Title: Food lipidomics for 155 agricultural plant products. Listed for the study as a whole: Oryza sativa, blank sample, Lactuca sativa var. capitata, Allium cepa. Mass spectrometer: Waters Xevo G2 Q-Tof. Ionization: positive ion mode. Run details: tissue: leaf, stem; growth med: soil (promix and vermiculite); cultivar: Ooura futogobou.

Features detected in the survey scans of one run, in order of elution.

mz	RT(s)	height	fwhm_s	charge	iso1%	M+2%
147.9340	37	7.7e2	9	-	-	-
171.1545	37	4.2e2	3	-	-	-
190.9549	37	6.5e2	8	-	-	-
249.2031	37	5.6e2	2	-	-	-
146.9793	38	6.5e2	2	-	-	-
268.1918	38	3.3e2	4	-	-	-
349.2338	38	3.2e2	1	-	-	-
188.9586	38	6.4e2	3	-	-	-
274.2752	38	3.2e2	4	-	-	-
129.1048	38	3.0e2	2	-	-	-
207.1033	39	6.3e2	4	-	-	-
147.9322	39	9.3e2	7	-	-	-
226.1988	39	4.3e2	3	-	-	-
268.1897	40	3.8e2	2	-	-	-
181.1229	40	7.2e2	3	-	-	-
144.9777	40	8.9e2	1	-	-	-
269.1946	40	4.0e2	2	-	-	-
163.0344	40	3.5e2	2	-	-	-
213.1485	41	1.2e3	2	-	-	-
197.0062	41	6.7e2	2	-	-	-
190.9598	41	7.9e2	10	-	-	-
295.1868	41	7.9e2	1	-	-	-
129.0971	42	4.1e2	1	-	-	-
149.9330	42	6.4e2	19	-	-	-
170.1280	42	4.4e2	4	-	-	-
207.1011	42	7.3e2	2	-	-	-
226.2014	42	4.4e2	3	-	-	-
268.1924	42	4.2e2	1	-	-	-
247.1348	42	3.9e2	2	-	-	-
283.1850	43	3.7e2	2	-	-	-
190.9545	43	8.2e2	2	-	-	-
213.1462	43	7.9e2	3	-	-	-
197.0017	43	5.7e2	1	-	-	-
170.1306	43	5.1e2	2	-	-	-
293.2104	44	4.3e2	3	-	-	-
215.0248	44	2.9e2	1	-	-	-
293.2153	44	4.9e2	3	-	-	-
155.1073	44	2.9e2	4	-	-	-
251.1704	44	2.9e2	1	-	-	-
213.1512	44	8.1e2	2	-	-	-
